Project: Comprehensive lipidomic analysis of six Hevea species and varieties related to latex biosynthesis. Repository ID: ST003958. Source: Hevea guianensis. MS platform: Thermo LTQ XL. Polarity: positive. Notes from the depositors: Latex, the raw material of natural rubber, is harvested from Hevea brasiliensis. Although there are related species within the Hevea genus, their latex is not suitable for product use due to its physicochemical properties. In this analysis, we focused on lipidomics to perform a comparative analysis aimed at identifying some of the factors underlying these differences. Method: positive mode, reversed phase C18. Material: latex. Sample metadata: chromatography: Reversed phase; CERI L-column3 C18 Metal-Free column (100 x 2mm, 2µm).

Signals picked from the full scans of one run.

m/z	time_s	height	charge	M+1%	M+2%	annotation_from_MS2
923.7	1552	8.7e4	-	-	-
1050.8	1559	2.1e6	1	72	27
1027.8	1559	9.8e5	1	69	26
949.7	1559	6.7e5	1	65	-
1043.7	1559	6.2e5	1	73	27
1005.7	1559	8.1e4	-	-	-
1049.8	1559	6.9e4	-	-	-
1005.6	1559	6.4e4	-	-	-
1108.9	1559	5.0e4	-	-	-
1112.7	1559	4.4e4	-	-	-
251.7	1559	2.4e4	-	-	-
1063.8	1559	2.2e4	-	-	-
1006.8	1563	6.9e6	1	35	-
1277.4	1563	1.6e5	1	85	-
1276.4	1563	1.3e5	-	-	-
881.7	1563	7.6e4	1	52	-
766.6	1563	6.1e4	-	-	-
894.8	1563	5.6e4	1	88	-
683.5	1563	5.5e4	-	-	-
1005.8	1566	5.4e6	1	69	-
866.8	1566	2.0e4	-	-	-
907.7	1570	4.5e5	1	66	21
924.8	1570	1.6e5	-	-	-
684.6	1570	6.8e4	-	-	-
700.6	1570	5.7e4	-	-	-
945.7	1570	5.2e4	-	-	-
930.7	1570	4.0e4	-	-	-
937.7	1574	7.2e5	-	-	-
949.7	1574	7.2e5	-	-	-
994.8	1574	3.5e5	-	-	-
966.8	1574	2.6e5	1	65	-
971.7	1574	1.0e5	1	65	-
988.7	1574	5.0e4	-	-	-
683.6	1578	1.4e6	1	46	9
413.3	1578	5.7e5	1	25	5
728.7	1578	4.7e5	1	48	12
694.6	1578	4.2e5	1	47	11
722.6	1578	3.0e5	-	-	-
911.7	1578	2.8e5	1	68	21
701.6	1578	2.7e5	1	24	7
705.6	1578	1.9e5	1	37	10
677.6	1578	1.8e5	1	42	-
417.3	1578	1.1e5	1	27	-
203.1	1578	8.0e4	-	-	-
721.6	1578	6.1e4	1	49	-
457.4	1578	6.0e4	1	26	-
699.6	1578	5.1e4	-	-	-
933.7	1578	4.1e4	1	60	-
485.4	1578	3.4e4	-	-	-
715.5	1578	3.1e4	-	-	-
748.7	1578	2.7e4	-	-	-
265.3	1578	2.5e4	-	-	-
708.6	1578	1.6e4	-	-	-
938.8	1582	1.4e6	1	33	8
982.8	1582	1.1e6	1	66	25
954.8	1582	7.0e5	1	70	-	C59H104NO8+
959.7	1582	3.0e5	1	62	22
975.7	1582	2.3e5	1	60	-
921.8	1582	1.9e5	1	64	-
431.3	1582	6.2e4	1	27	-
629.5	1582	5.7e4	-	-	-
724.6	1582	3.7e4	-	-	-
981.8	1582	3.4e4	-	-	-
969.8	1582	3.4e4	-	-	-
292.2	1582	1.9e4	-	-	-
943.7	1582	1.5e4	-	-	-
951.8	1586	3.3e5	-	-	-
1019.8	1586	1.0e5	1	60	-
1002.7	1586	2.6e4	-	-	-
925.7	1590	1.8e5	-	-	-
1350.4	1590	9.9e4	1	113	-
970.8	1590	6.5e4	1	51	-
870.8	1590	3.7e4	1	59	-
996.8	1594	3.9e5	1	67	21
953.8	1594	2.8e5	-	-	-
896.8	1594	2.1e5	1	68	-
973.7	1594	1.2e5	1	70	-
989.7	1594	1.0e5	1	54	-
305.2	1594	7.1e4	-	-	-
734.6	1594	6.4e4	1	59	-
925.8	1594	5.5e4	-	-	-
1342.4	1594	2.1e4	-	-	-
1340.4	1594	1.5e4	-	-	-
708.6	1597	1.1e6	1	52	13	C47H82NO3+
736.7	1597	1.0e6	1	52	15
431.4	1597	8.7e5	1	29	-
691.6	1597	5.0e5	1	51	12
471.4	1597	1.8e5	1	30	-
838.7	1597	1.5e5	1	52	-
713.6	1597	1.2e5	1	16	-
1033.8	1597	8.1e4	1	72	-
866.7	1597	6.6e4	-	-	-
714.6	1597	6.4e4	-	-	-
762.7	1597	5.6e4	1	57	-
609.5	1597	4.8e4	1	25	-
555.5	1597	4.4e4	-	-	-
205.2	1597	4.2e4	-	-	-
209.2	1597	2.5e4	-	-	-
265.3	1597	2.1e4	-	-	-
553.5	1597	2.0e4	-	-	-
1079.7	1597	1.8e4	-	-	-
909.8	1601	6.8e5	1	64	-	C58H101O7+
926.8	1601	2.4e5	1	62	-
883.7	1601	1.3e5	1	61	19
931.7	1601	9.0e4	1	63	-
987.8	1601	3.3e4	1	60	-
901.8	1601	2.9e4	-	-	-
906.7	1601	1.3e4	-	-	-
965.8	1606	4.2e5	1	68	-
947.7	1606	6.3e4	1	66	-
1003.7	1606	2.5e4	1	65	-
939.8	1614	9.3e5	1	65	-
923.8	1614	3.1e5	1	61	-
1424.4	1614	8.8e4	1	135	-
1077.6	1614	4.5e4	1	77	-
1094.7	1614	3.7e4	1	66	-
1122.7	1614	3.6e4	1	79	-
685.6	1614	2.9e4	-	-	-
1415.4	1614	2.4e4	-	-	-
945.7	1614	2.1e4	1	66	-
1417.4	1614	1.8e4	-	-	-
984.8	1618	7.3e5	1	71	25
961.7	1618	1.4e5	1	79	-
1010.8	1618	9.8e4	1	72	-
631.5	1618	3.7e4	1	39	-
1042.9	1618	3.0e4	-	-	-
820.7	1618	1.5e4	-	-	-
575.5	1618	1.4e4	-	-	-
846.8	1618	1.4e4	-	-	-
722.6	1621	3.3e5	1	48	13	C48H84NO3+
963.7	1621	1.4e5	-	-	-
705.6	1621	1.0e5	1	71	-
872.8	1621	8.5e4	1	65	-
728.7	1621	7.7e4	-	-	-
977.8	1621	7.1e4	1	71	-
903.7	1621	3.5e4	1	66	-
485.4	1621	3.4e4	-	-	-
601.5	1621	3.3e4	1	38	-
743.6	1621	2.5e4	-	-	-
293.3	1621	1.5e4	-	-	-
881.7	1621	1.2e4	-	-	-
782.7	1621	1.2e4	-	-	-
664.5	1621	1.2e4	-	-	-
595.2	1621	1.0e4	-	-	-
954.8	1625	7.3e5	1	34	-
998.8	1625	2.9e5	1	80	24
898.8	1625	2.9e5	1	63	27
750.7	1625	2.4e5	1	52	15
979.8	1625	1.2e5	1	75	-
975.8	1625	8.2e4	1	73	-
445.4	1625	6.5e4	-	-	-
1091.6	1625	4.4e4	1	71	-
1024.9	1625	3.4e4	1	71	-
919.7	1625	2.4e4	-	-	-
1022.9	1625	1.8e4	-	-	-
1129.9	1625	1.5e4	-	-	-
1258.6	1625	1.5e4	-	-	-
703.6	1625	1.2e4	-	-	-
826.7	1625	9.5e3	-	-	-
885.8	1629	1.2e5	-	-	-
1498.4	1629	6.7e4	1	139	-
932.8	1629	1.7e4	-	-	-
911.8	1633	7.3e5	1	64	21
956.8	1633	4.3e5	1	71	24
928.8	1633	2.9e5	1	54	-
894.8	1633	1.6e5	1	62	-
933.7	1633	8.6e4	1	63	-
949.7	1633	8.2e4	1	53	-
989.8	1633	5.1e4	1	50	-
1105.7	1633	3.4e4	1	82	-
942.8	1633	3.2e4	1	54	-
1489.5	1633	2.8e4	1	115	-
717.6	1633	2.7e4	1	47	-
849.7	1633	2.5e4	-	-	-
629.5	1633	2.4e4	-	-	-
1488.5	1633	1.5e4	-	-	-
1492.4	1633	1.5e4	-	-	-
834.8	1633	1.1e4	-	-	-
249.1	1633	9.9e3	-	-	-
967.8	1637	6.8e5	1	67	24
736.7	1637	4.0e5	1	51	16	C49H86NO3+
764.7	1637	3.5e5	1	46	-
866.7	1637	3.1e5	1	71	20
459.4	1637	2.1e5	1	30	-
1012.9	1637	1.5e5	1	62	-
720.6	1637	9.1e4	-	-	-
993.8	1637	6.4e4	1	53	-
499.4	1637	4.0e4	-	-	-
395.4	1637	2.7e4	-	-	-
741.6	1637	2.0e4	-	-	-
1015.8	1637	1.4e4	-	-	-
583.5	1637	1.3e4	-	-	-
1446.1	1637	1.0e4	-	-	-
925.8	1641	3.3e5	-	-	-
1091.0	1641	3.4e4	1	66	-
796.7	1641	3.0e4	1	50	-
955.8	1641	2.7e4	-	-	-
1460.1	1641	1.3e4	1	100	-
874.8	1645	8.8e4	1	53	-
1572.4	1645	6.8e4	1	148	-
950.8	1645	3.2e4	1	80	-
1563.5	1645	3.0e4	1	101	-
309.2	1645	2.8e4	-	-	-
848.8	1645	2.7e4	1	50	-
822.8	1645	1.7e4	1	66	-
602.5	1645	1.1e4	-	-	-
523.5	1645	1.0e4	-	-	-
900.8	1649	3.5e5	1	58	-
397.4	1649	3.2e5	1	30	-
705.6	1649	1.1e5	1	53	-
603.5	1649	3.4e4	1	38	-
905.8	1649	2.5e4	-	-	-
1440.4	1649	2.0e4	-	-	-
921.7	1649	1.8e4	-	-	-
727.6	1649	1.7e4	-	-	-
981.8	1653	6.6e4	1	85	-
1386.0	1653	2.8e4	1	114	-
810.8	1653	2.6e4	1	64	-
836.8	1653	1.3e4	-	-	-
913.8	1657	4.5e5	1	65	21
958.8	1657	2.4e5	1	67	23
719.6	1657	1.7e5	1	58	14
935.8	1657	3.8e4	1	67	-
944.8	1657	1.9e4	1	69	-
952.8	1657	1.7e4	-	-	-
497.2	1657	1.4e4	-	-	-
1027.9	1657	1.2e4	-	-	-
355.1	1657	1.1e4	-	-	-
1273.0	1657	1.1e4	-	-	-
887.8	1657	1.1e4	-	-	-
930.8	1661	1.5e5	1	79	22
1303.0	1661	2.4e4	-	-	-
1516.5	1661	1.5e4	-	-	-
894.8	1665	8.3e5	1	72	22
922.8	1665	3.8e5	1	66	20
927.8	1665	2.0e5	-	-	-
995.8	1665	5.3e4	1	88	19
877.7	1665	4.8e4	1	66	21
972.8	1665	3.9e4	1	59	-
908.8	1665	2.9e4	-	-	-
277.2	1665	2.5e4	-	-	-
317.2	1665	1.0e4	-	-	-
876.8	1669	5.6e4	1	58	-
824.8	1669	4.5e4	1	54	-
850.8	1669	4.2e4	1	69	-
1004.9	1669	2.6e4	1	80	-
978.9	1669	2.4e4	-	-	-
953.8	1669	2.2e4	1	54	-
1589.5	1669	2.2e4	1	77	-
551.5	1669	2.0e4	1	30	-
853.8	1669	1.2e4	-	-	-
902.8	1673	2.0e5	1	64	-	TG 54:3, C57H104O6 [M+NH4]+
1159.0	1673	3.4e4	1	90	-
729.7	1673	2.4e4	-	-	-
905.8	1673	1.8e4	-	-	-
605.5	1673	1.4e4	-	-	-
577.5	1673	1.0e4	1	52	-
838.8	1678	1.9e4	1	64	-
941.8	1682	2.2e4	1	75	-
1009.8	1682	9.6e3	-	-	-
922.8	1690	3.6e5	1	74	23
950.8	1690	1.5e5	1	38	25
1032.9	1690	2.0e4	1	76	-
936.8	1690	1.5e4	-	-	-
1006.9	1690	1.5e4	-	-	-
1023.9	1690	1.4e4	1	73	-
1373.0	1690	1.3e4	1	50	-
904.8	1694	6.9e4	1	60	17
878.8	1694	4.7e4	1	65	-
852.8	1694	3.4e4	1	61	27
932.9	1694	3.0e4	-	-	-
928.2	1694	9.5e3	-	-	-
963.7	1698	3.9e4	-	-	-
685.6	1698	1.6e4	-	-	-
980.8	1698	1.1e4	-	-	-
647.5	1698	9.7e3	-	-	-
1400.1	1702	2.3e5	1	96	-
1386.0	1702	1.4e5	1	97	-
1227.1	1702	5.2e4	1	84	-
963.8	1702	2.6e4	-	-	-
962.8	1702	2.4e4	-	-	-
1255.1	1702	1.3e4	-	-	-
974.8	1702	1.1e4	-	-	-
423.3	1702	1.0e4	-	-	-
937.8	1702	9.6e3	-	-	-
429.1	1706	9.7e3	-	-	-
1414.1	1710	1.7e5	1	106	-
791.2	1710	3.9e4	1	57	17
933.8	1710	2.1e4	1	55	26
808.2	1710	1.4e4	-	-	-
745.3	1710	1.0e4	-	-	-
950.8	1714	3.8e5	1	69	27
1428.1	1714	2.0e5	1	107	-
978.9	1714	1.8e5	1	73	28
976.8	1714	1.0e5	1	75	-
906.8	1714	3.3e4	1	51	-
880.8	1714	2.4e4	1	53	25
934.8	1714	1.5e4	1	49	-
964.8	1714	1.5e4	1	62	-
883.3	1718	3.4e4	-	-	-
1004.3	1718	2.5e4	-	-	-
990.9	1718	1.3e4	1	82	-
1295.1	1726	5.3e4	1	96	-
1324.2	1726	1.3e4	1	116	-
341.1	1726	9.5e3	-	-	-
1004.9	1730	3.4e5	1	79	-
1297.2	1730	7.3e4	1	81	-
987.9	1730	1.9e4	-	-	-
1297.9	1730	1.4e4	-	-	-
1091.0	1730	1.0e4	-	-	-
980.9	1734	4.6e4	-	-	-
963.7	1734	4.0e4	1	70	-
908.9	1734	1.8e4	1	67	-
1079.3	1734	1.7e4	1	75	-
1335.9	1734	1.3e4	-	-	-
1434.9	1734	1.0e4	-	-	-
1236.9	1734	9.9e3	-	-	-
1018.9	1738	1.9e4	1	68	-
1371.9	1738	1.5e4	1	112	-
371.1	1738	1.4e4	-	-	-
716.2	1738	1.3e4	-	-	-
807.2	1742	2.7e4	-	-	-
1408.9	1742	2.2e4	-	-	-
1409.4	1742	2.0e4	-	-	-
1310.9	1742	1.4e4	-	-	-
1446.4	1746	1.7e4	-	-	-
1347.4	1746	1.6e4	-	-	-
1545.9	1746	1.6e4	1	61	-
1447.9	1746	1.2e4	-	-	-
1545.4	1746	1.1e4	1	122	-
1507.9	1746	1.1e4	1	119	-
1032.9	1750	2.1e5	1	78	-
1007.9	1750	1.0e5	1	42	9
1060.9	1750	8.0e4	1	77	-
1365.2	1750	4.4e4	1	79	-
1003.3	1750	3.4e4	-	-	-
1177.0	1750	2.4e4	1	103	-
1483.4	1750	2.2e4	1	86	-
1101.0	1750	1.8e4	-	-	-
1483.9	1750	1.8e4	-	-	-
1205.0	1750	1.8e4	1	115	-
1159.9	1750	1.8e4	-	-	-
1393.2	1750	1.5e4	-	-	-
1582.9	1750	1.3e4	-	-	-
1583.5	1750	1.2e4	-	-	-
685.6	1750	1.2e4	-	-	-
936.9	1750	1.1e4	1	71	-
1520.4	1754	2.6e4	1	98	-
1420.9	1754	1.7e4	1	103	-
497.2	1754	1.6e4	-	-	-
950.9	1754	1.0e4	-	-	-
1495.4	1758	2.3e4	1	94	-
1458.9	1758	2.0e4	1	60	-
1457.4	1758	1.5e4	1	124	-
1494.4	1758	1.4e4	-	-	-
1496.9	1758	1.3e4	-	-	-
1558.9	1758	1.3e4	-	-	-
1594.5	1762	2.5e4	1	76	-
1531.9	1762	2.2e4	1	109	-
1595.0	1762	2.1e4	-	-	-
1533.4	1762	1.7e4	1	60	-
1494.9	1762	1.6e4	-	-	-
1431.3	1766	3.0e4	1	129	-
1570.4	1766	1.5e4	1	74	-
1034.9	1770	1.3e5	1	89	27
1063.0	1770	4.7e4	1	95	-
1169.1	1770	1.8e4	-	-	-
1544.9	1770	1.2e4	-	-	-
1537.4	1774	1.1e4	-	-	-
1499.3	1782	2.5e4	1	100	-
1003.3	1795	2.7e4	-	-	-
1259.6	1799	1.1e4	-	-	-
1249.2	1799	1.1e4	1	59	-
1568.4	1803	2.0e4	-	-	-
808.2	1803	1.3e4	1	34	-
595.2	1807	1.4e4	1	40	-
927.2	1827	1.4e4	-	-	-
697.2	1831	1.6e4	-	-	-
700.6	1835	2.9e4	1	51	-
715.2	1835	2.9e4	-	-	-
699.6	1835	2.3e4	-	-	-
1010.5	1835	2.1e4	1	58	-
884.3	1835	1.9e4	-	-	-
497.2	1835	1.8e4	-	-	-
762.3	1835	1.4e4	-	-	-
519.2	1861	1.0e4	-	-	-
468.8	1869	2.0e4	-	-	-
519.2	1869	9.6e3	-	-	-
468.8	1878	1.4e4	-	-	-
468.8	1886	5.1e4	-	-	-
481.9	1886	9.5e3	-	-	-
404.8	1901	1.7e4	-	-	-
468.8	1904	9.3e4	-	-	-
408.8	1904	4.5e4	-	-	-
513.8	1904	3.7e4	-	-	-
